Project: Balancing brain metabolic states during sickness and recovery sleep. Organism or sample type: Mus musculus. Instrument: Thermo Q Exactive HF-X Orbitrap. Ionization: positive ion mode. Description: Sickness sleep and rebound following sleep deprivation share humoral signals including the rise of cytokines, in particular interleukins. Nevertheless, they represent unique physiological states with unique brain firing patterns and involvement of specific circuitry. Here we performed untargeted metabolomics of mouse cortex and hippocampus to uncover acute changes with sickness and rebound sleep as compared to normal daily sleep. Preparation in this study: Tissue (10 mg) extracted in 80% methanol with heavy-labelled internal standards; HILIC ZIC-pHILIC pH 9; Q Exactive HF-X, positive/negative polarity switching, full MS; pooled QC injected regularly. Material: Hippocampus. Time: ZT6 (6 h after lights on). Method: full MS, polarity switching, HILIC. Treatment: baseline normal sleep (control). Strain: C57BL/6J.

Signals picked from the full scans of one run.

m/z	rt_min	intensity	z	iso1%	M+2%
298.3102	1.44	1.6e6	-	-	-
84.6192	1.44	1.5e6	-	-	-
570.2821	1.44	1.4e6	-	-	-
714.6037	1.44	1.3e6	-	-	-
190.1465	1.44	1.1e6	-	-	-
302.3242	1.44	1.1e6	-	-	-
774.5997	1.44	1.0e6	-	-	-
205.1223	1.44	9.8e5	-	-	-
84.6201	1.44	9.3e5	-	-	-
89.6172	1.44	9.0e5	-	-	-
424.3622	1.44	8.9e5	-	-	-
546.3996	1.44	8.2e5	-	-	-
86.9513	1.44	7.5e5	-	-	-
620.4365	1.44	5.6e5	-	-	-
195.6412	1.44	5.4e5	-	-	-
345.2743	1.46	2.2e6	-	-	-
133.0643	1.46	1.6e6	-	-	-
190.1438	1.46	1.4e6	-	-	-
284.3116	1.46	1.2e6	-	-	-
403.2837	1.46	1.0e6	-	-	-
830.5685	1.46	9.4e5	-	-	-
80.0494	1.46	8.3e5	-	-	-
576.4102	1.46	7.3e5	-	-	-
463.1454	1.46	6.2e5	-	-	-
391.3243	1.46	5.8e5	-	-	-
454.2908	1.48	5.6e6	1	31	-
199.0365	1.48	4.9e6	-	-	-
285.2932	1.48	4.8e6	-	-	-
313.2734	1.48	4.4e6	1	18	-
312.3258	1.48	4.0e6	1	19	-
379.2837	1.48	3.8e6	-	-	-
642.6021	1.48	3.2e6	1	40	-
331.2838	1.48	3.1e6	-	-	-
381.2016	1.48	2.1e6	-	-	-
373.2944	1.48	1.7e6	-	-	-
698.4984	1.48	1.2e6	-	-	-
375.3100	1.48	1.1e6	-	-	-
746.5686	1.48	1.1e6	-	-	-
444.4406	1.48	1.0e6	-	-	-
326.3050	1.48	9.4e5	-	-	-
249.2575	1.48	8.6e5	-	-	-
226.2163	1.48	8.4e5	-	-	-
89.6180	1.48	5.7e5	-	-	-
384.7716	1.48	5.2e5	-	-	-
759.5719	1.50	5.9e6	-	-	-
381.2970	1.50	3.0e6	-	-	-
71.3231	1.50	2.8e6	-	-	-
84.5086	1.50	2.7e6	-	-	-
338.3413	1.50	2.6e6	1	19	-
348.3102	1.50	2.3e6	-	-	-
706.5376	1.50	2.1e6	1	71	-
299.2576	1.50	1.9e6	-	-	-
285.3357	1.50	1.8e6	-	-	-
265.2523	1.50	1.8e6	-	-	-
285.6934	1.50	1.7e6	-	-	-
282.9057	1.50	1.5e6	-	-	-
253.2525	1.50	1.5e6	-	-	-
263.2367	1.50	1.3e6	-	-	-
170.1174	1.50	1.2e6	-	-	-
398.2040	1.50	1.1e6	-	-	-
145.1011	1.50	1.1e6	-	-	-
741.6390	1.50	9.1e5	-	-	-
239.2366	1.50	8.3e5	-	-	-
190.3948	1.50	7.9e5	-	-	-
135.1167	1.50	7.0e5	-	-	-
108.3096	1.50	6.9e5	-	-	-
760.7542	1.50	6.9e5	-	-	-
238.9462	1.50	6.0e5	-	-	-
74.5671	1.50	5.2e5	-	-	-
163.1480	1.50	4.4e5	-	-	-
103.8011	1.52	5.5e6	-	-	-
103.8022	1.52	4.3e6	-	-	-
790.6217	1.52	2.5e6	-	-	-
390.3209	1.52	2.4e6	-	-	-
458.2339	1.52	1.9e6	-	-	-
780.5526	1.52	1.9e6	1	56	-
115.0541	1.52	1.6e6	-	-	-
104.0520	1.52	1.4e6	-	-	-
326.1424	1.52	1.4e6	-	-	-
104.0619	1.52	1.4e6	-	-	-
190.0497	1.52	1.3e6	-	-	-
104.0530	1.52	1.3e6	-	-	-
129.0545	1.52	1.2e6	-	-	-
95.0491	1.52	1.1e6	-	-	-
150.0266	1.52	1.1e6	-	-	-
111.0440	1.52	1.1e6	-	-	-
798.5308	1.52	1.1e6	-	-	-
287.2365	1.52	9.6e5	-	-	-
331.1859	1.52	8.7e5	-	-	-
297.2615	1.52	7.6e5	-	-	-
108.3086	1.52	7.2e5	-	-	-
132.0807	1.52	7.0e5	-	-	-
125.0961	1.52	6.9e5	-	-	-
81.6172	1.52	4.6e5	-	-	-
250.1799	1.54	5.2e6	-	-	-
284.2585	1.54	4.6e6	-	-	-
177.0545	1.54	4.3e6	-	-	-
105.0698	1.54	3.6e6	-	-	-
133.0647	1.54	3.0e6	-	-	-
270.2426	1.54	3.0e6	-	-	-
159.0651	1.54	3.0e6	-	-	-
98.9841	1.54	2.9e6	-	-	-
118.0650	1.54	2.7e6	-	-	-
108.0577	1.54	2.6e6	-	-	-
441.2074	1.54	2.5e6	1	38	-
565.5661	1.54	2.2e6	-	-	-
108.0589	1.54	2.0e6	-	-	-
312.2528	1.54	1.9e6	-	-	-
846.4411	1.54	1.8e6	1	71	-
103.0541	1.54	1.6e6	-	-	-
276.2320	1.54	1.5e6	-	-	-
284.3179	1.54	1.4e6	-	-	-
316.2843	1.54	1.4e6	-	-	-
279.2316	1.54	1.1e6	-	-	-
141.8953	1.54	1.0e6	-	-	-
344.2215	1.54	9.4e5	-	-	-
595.6129	1.54	8.9e5	-	-	-
332.2871	1.54	7.9e5	-	-	-
294.2425	1.54	7.9e5	-	-	-
163.0752	1.54	7.4e5	-	-	-
393.2508	1.54	7.3e5	-	-	-
747.5714	1.54	6.8e5	-	-	-
209.1535	1.54	6.6e5	-	-	-
85.1262	1.54	6.3e5	-	-	-
121.1011	1.54	5.7e5	-	-	-
195.1153	1.54	4.5e5	-	-	-
270.2788	1.55	4.4e6	1	22	-
397.2004	1.55	3.9e6	-	-	-
223.0963	1.55	3.8e6	-	-	-
297.2898	1.55	3.7e6	-	-	-
730.5928	1.55	3.5e6	-	-	-
295.1172	1.55	3.3e6	-	-	-
300.2895	1.55	3.2e6	1	24	-
243.1827	1.55	2.3e6	-	-	-
71.3237	1.55	2.1e6	-	-	-
387.1798	1.55	1.8e6	-	-	-
117.0698	1.55	1.8e6	-	-	-
284.2659	1.55	1.7e6	-	-	-
511.5194	1.55	1.5e6	-	-	-
287.3041	1.55	1.4e6	-	-	-
361.2733	1.55	1.4e6	-	-	-
284.3254	1.55	1.4e6	-	-	-
518.2744	1.55	1.3e6	-	-	-
316.2116	1.55	1.2e6	-	-	-
387.1925	1.55	1.1e6	-	-	-
284.3816	1.55	1.1e6	-	-	-
147.0651	1.55	1.1e6	-	-	-
149.0597	1.55	9.2e5	-	-	-
650.4381	1.55	9.1e5	-	-	-
133.1011	1.55	7.4e5	-	-	-
72.0438	1.55	6.3e5	-	-	-
245.2262	1.55	6.3e5	-	-	-
203.1065	1.55	6.1e5	-	-	-
362.2766	1.55	5.9e5	-	-	-
296.2581	1.57	3.3e6	-	-	-
244.1906	1.57	3.1e6	-	-	-
226.1799	1.57	3.0e6	-	-	-
228.2320	1.57	2.9e6	-	-	-
242.2112	1.57	1.6e6	-	-	-
432.2232	1.57	1.5e6	-	-	-
415.1897	1.57	1.3e6	-	-	-
415.1464	1.57	1.3e6	-	-	-
242.2476	1.57	1.2e6	-	-	-
141.8936	1.57	1.2e6	-	-	-
299.1484	1.57	1.1e6	-	-	-
435.2465	1.57	1.1e6	-	-	-
72.0431	1.57	1.1e6	-	-	-
404.2063	1.57	1.1e6	-	-	-
460.2689	1.57	1.0e6	-	-	-
530.3237	1.57	9.9e5	-	-	-
284.2072	1.57	9.6e5	-	-	-
416.1981	1.57	8.5e5	-	-	-
257.2604	1.57	6.9e5	-	-	-
99.0440	1.57	6.8e5	-	-	-
329.0047	1.57	6.7e5	-	-	-
149.1324	1.57	6.1e5	-	-	-
175.1477	1.57	5.3e5	-	-	-
268.1904	1.59	5.8e6	1	19	-
254.2475	1.59	1.5e6	-	-	-
212.2007	1.59	1.3e6	-	-	-
703.5740	1.59	1.3e6	-	-	-
263.1275	1.59	1.2e6	-	-	-
553.5659	1.59	1.2e6	-	-	-
766.5362	1.59	1.1e6	-	-	-
440.2110	1.59	9.7e5	-	-	-
193.1586	1.59	8.5e5	-	-	-
83.0491	1.59	7.1e5	-	-	-
279.1225	1.59	5.5e5	-	-	-
200.2008	1.61	3.1e6	-	-	-
260.1856	1.61	2.4e6	-	-	-
280.2635	1.61	1.4e6	-	-	-
608.3918	1.61	1.1e6	-	-	-
298.2928	1.61	9.6e5	-	-	-
211.1691	1.61	7.8e5	-	-	-
119.0964	1.61	7.8e5	-	-	-
622.4069	1.61	7.6e5	-	-	-
85.0284	1.61	7.1e5	-	-	-
288.2524	1.61	6.0e5	-	-	-
171.1378	1.61	5.3e5	-	-	-
129.0909	1.61	5.0e5	-	-	-
